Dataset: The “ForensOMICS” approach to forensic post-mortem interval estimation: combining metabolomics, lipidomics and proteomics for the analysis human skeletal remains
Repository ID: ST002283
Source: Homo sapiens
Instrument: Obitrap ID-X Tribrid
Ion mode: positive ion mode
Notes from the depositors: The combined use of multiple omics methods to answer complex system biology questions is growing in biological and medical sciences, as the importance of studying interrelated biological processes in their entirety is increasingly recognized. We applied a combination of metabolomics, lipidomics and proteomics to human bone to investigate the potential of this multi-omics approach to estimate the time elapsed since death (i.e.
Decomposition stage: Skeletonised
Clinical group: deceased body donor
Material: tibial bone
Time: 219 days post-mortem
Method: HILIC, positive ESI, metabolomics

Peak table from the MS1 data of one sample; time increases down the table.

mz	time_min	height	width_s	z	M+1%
276.1073	3.21	1.3e5	8	-	-
230.1746	3.21	1.0e5	10	-	-
173.4621	3.21	9.3e4	4	-	-
185.0917	3.21	8.2e4	7	-	-
342.2120	3.21	7.3e4	3	-	-
319.1360	3.21	7.0e4	3	-	-
582.3700	3.21	6.9e4	9	-	-
602.9425	3.21	6.4e4	2	-	-
233.1280	3.21	6.0e4	14	-	-
302.1341	3.21	5.9e4	19	-	-
842.0246	3.21	5.8e4	5	-	-
564.4028	3.21	4.5e4	5	-	-
184.1441	3.21	3.7e4	13	-	-
584.4724	3.21	3.7e4	7	-	-
130.1628	3.21	3.6e4	5	-	-
235.1172	3.21	3.5e4	7	-	-
597.5124	3.21	3.5e4	6	-	-
179.0634	3.23	3.4e4	6	-	-
118.1223	3.25	2.2e5	5	-	-
298.1855	3.25	6.6e4	7	-	-
275.1097	3.25	5.0e4	8	-	-
543.3394	3.25	4.9e4	10	-	-
863.5360	3.25	4.0e4	11	-	-
228.2318	3.25	4.0e4	6	-	-
936.5662	3.25	3.6e4	8	-	-
201.1594	3.27	3.4e4	11	-	-
702.9993	3.28	3.2e4	9	-	-
231.0835	3.29	4.6e4	9	-	-
637.1134	3.29	3.5e4	15	-	-
173.4606	3.31	9.2e4	2	-	-
651.7891	3.32	3.3e4	4	-	-
209.1016	3.34	5.2e4	9	-	-
211.1438	3.35	1.7e5	11	1	13
242.1172	3.35	3.7e4	6	-	-
270.1080	3.36	6.0e4	12	-	-
564.0711	3.36	5.3e4	4	-	-
754.5217	3.36	4.8e4	5	-	-
844.5848	3.36	4.7e4	17	-	-
622.9446	3.36	4.5e4	8	-	-
227.1022	3.36	4.2e4	8	-	-
644.4573	3.36	3.8e4	8	-	-
658.9736	3.36	3.7e4	12	-	-
968.1645	3.36	3.6e4	11	-	-
550.9198	3.36	3.5e4	30	-	-
613.0933	3.36	3.2e4	6	-	-
950.7246	3.36	3.2e4	9	-	-
859.1018	3.37	3.1e4	10	-	-
578.7461	3.39	3.7e4	14	-	-
192.0764	3.39	3.2e4	6	-	-
710.4949	3.39	3.2e4	18	-	-
492.8159	3.40	4.3e4	8	-	-
125.1070	3.42	2.0e5	36	-	-
113.1070	3.42	1.3e5	27	-	-
147.0913	3.42	6.7e4	33	-	-
554.3927	3.42	5.9e4	6	-	-
592.9340	3.42	5.8e4	4	-	-
469.8623	3.42	5.3e4	17	-	-
484.3800	3.42	4.3e4	20	-	-
902.6258	3.42	4.2e4	14	-	-
672.4100	3.42	3.9e4	9	-	-
910.1227	3.42	3.9e4	12	-	-
159.0914	3.42	3.6e4	25	-	-
146.1002	3.42	3.3e4	7	-	-
363.3102	3.42	3.3e4	5	-	-
700.4260	3.42	3.2e4	5	-	-
124.0754	3.42	3.2e4	19	-	-
688.9839	3.42	3.2e4	18	-	-
651.7883	3.44	3.1e4	5	-	-
627.4354	3.44	3.1e4	15	-	-
578.4128	3.46	1.3e5	29	-	-
164.0927	3.46	5.5e4	26	-	-
909.6207	3.46	4.7e4	14	-	-
642.1106	3.46	4.5e4	25	-	-
519.0419	3.46	4.2e4	33	-	-
208.1328	3.46	4.0e4	16	-	-
702.9994	3.46	3.9e4	8	-	-
582.3697	3.46	3.9e4	8	-	-
432.2620	3.46	3.8e4	18	-	-
139.9876	3.46	3.2e4	15	-	-
196.1257	3.46	3.1e4	10	-	-
231.1335	3.46	3.1e4	5	-	-
837.0885	3.49	3.7e4	32	-	-
641.7760	3.49	3.4e4	4	-	-
328.1498	3.50	3.8e4	16	-	-
177.0767	3.51	9.6e4	23	-	-
668.9824	3.53	7.9e4	5	-	-
665.7953	3.53	6.5e4	9	-	-
116.1067	3.53	6.0e4	19	-	-
229.1178	3.53	5.1e4	8	-	-
184.1077	3.53	4.6e4	39	-	-
614.9471	3.53	4.3e4	4	-	-
755.0227	3.53	4.2e4	12	-	-
924.6402	3.53	4.2e4	29	-	-
379.2488	3.53	4.1e4	12	-	-
680.8043	3.53	4.0e4	5	-	-
710.9970	3.53	4.0e4	9	-	-
476.2872	3.53	3.6e4	25	-	-
525.4547	3.53	3.5e4	10	-	-
705.5126	3.53	3.3e4	5	-	-
622.9443	3.53	3.3e4	4	-	-
613.5070	3.53	3.2e4	16	-	-
235.1437	3.53	3.1e4	12	-	-
169.1332	3.54	4.6e4	31	-	-
187.0573	3.55	8.8e4	7	-	-
350.3263	3.55	3.2e4	33	-	-
123.0914	3.57	1.7e5	26	-	-
122.0710	3.57	8.3e4	21	-	-
866.0959	3.57	8.0e4	12	-	-
757.0330	3.57	6.1e4	5	-	-
924.1378	3.57	5.4e4	11	-	-
646.9693	3.57	5.2e4	6	-	-
142.0972	3.57	5.1e4	37	-	-
550.9195	3.57	4.8e4	12	-	-
641.5380	3.57	4.5e4	11	-	-
779.0470	3.57	4.3e4	15	-	-
380.3372	3.57	4.0e4	11	-	-
423.7767	3.57	3.9e4	7	-	-
597.5121	3.57	3.9e4	30	-	-
117.1383	3.57	3.9e4	16	-	-
464.6334	3.57	3.8e4	5	-	-
644.4082	3.57	3.8e4	5	-	-
124.0390	3.57	3.4e4	26	-	-
658.9721	3.57	3.3e4	9	-	-
600.4310	3.57	3.2e4	21	2	69
906.6979	3.57	3.2e4	33	-	-
708.5104	3.57	3.1e4	13	-	-
102.1023	3.58	2.2e5	10	-	-
150.0910	3.58	4.0e4	20	-	-
644.4573	3.58	4.0e4	23	2	92
492.8160	3.59	3.4e4	6	-	-
289.2368	3.59	3.1e4	5	-	-
513.8177	3.61	5.1e4	14	-	-
946.1509	3.61	4.3e4	10	-	-
204.1590	3.62	1.3e5	7	-	-
539.0486	3.62	9.9e4	15	-	-
866.5974	3.62	4.5e4	21	-	-
680.9867	3.62	3.9e4	31	-	-
695.1464	3.62	3.5e4	5	-	-
553.4865	3.62	3.4e4	5	-	-
701.5601	3.62	3.2e4	6	-	-
223.1437	3.63	4.6e4	17	-	-
439.3821	3.63	3.2e4	27	-	-
637.1137	3.64	6.8e4	2	-	-
583.7433	3.64	5.1e4	17	-	-
134.0961	3.64	3.9e4	14	-	-
295.2262	3.64	3.7e4	14	-	-
240.1518	3.64	3.6e4	14	-	-
203.0807	3.64	3.4e4	8	-	-
464.6335	3.66	3.9e4	4	-	-
138.0546	3.67	4.9e4	11	-	-
841.5218	3.67	4.1e4	17	-	-
179.0633	3.67	3.7e4	4	-	-
625.7274	3.67	3.6e4	11	-	-
683.4992	3.67	3.5e4	6	-	-
179.1175	3.70	5.4e4	39	-	-
203.1386	3.71	1.6e5	31	-	-
135.0914	3.71	8.7e4	34	-	-
219.1124	3.71	8.2e4	35	-	-
945.6501	3.71	6.7e4	3	-	-
187.1437	3.71	5.5e4	30	-	-
815.0763	3.71	5.2e4	13	-	-
177.1019	3.71	4.6e4	29	-	-
138.1023	3.71	4.4e4	38	-	-
525.0418	3.71	4.3e4	8	-	-
492.3767	3.71	3.9e4	46	-	-
293.2429	3.71	3.8e4	22	-	-
656.3996	3.71	3.8e4	8	-	-
697.4399	3.71	3.3e4	8	-	-
279.1585	3.71	3.2e4	17	-	-
166.0971	3.72	6.3e4	17	-	-
567.6949	3.72	5.5e4	23	-	-
443.3405	3.72	4.9e4	12	-	-
210.1597	3.72	4.6e4	33	-	-
174.1234	3.72	4.3e4	33	-	-
180.1015	3.72	4.0e4	9	-	-
277.1906	3.72	3.5e4	25	-	-
182.0808	3.72	3.5e4	10	-	-
627.7692	3.72	3.4e4	8	-	-
174.1023	3.72	3.3e4	8	-	-
651.1200	3.73	7.7e4	4	-	-
636.4449	3.73	7.4e4	12	-	-
484.3796	3.73	3.5e4	17	-	-
651.7890	3.73	3.5e4	11	-	-
666.9724	3.73	3.4e4	5	-	-
226.1181	3.74	3.2e4	29	-	-
754.4724	3.74	3.2e4	6	-	-
866.5977	3.76	4.2e4	5	-	-
113.1070	3.77	2.5e5	14	-	-
141.1131	3.77	5.4e4	32	-	-
837.0887	3.77	4.3e4	6	-	-
680.8046	3.77	4.0e4	13	-	-
672.4094	3.77	3.9e4	12	-	-
250.1434	3.77	3.5e4	5	-	-
700.4260	3.77	3.4e4	14	-	-
641.7766	3.79	3.5e4	7	-	-
602.9435	3.79	3.3e4	6	-	-
133.0757	3.80	7.5e4	19	-	-
555.8540	3.80	5.9e4	17	-	-
136.0866	3.80	4.5e4	28	-	-
284.1235	3.80	3.1e4	6	-	-
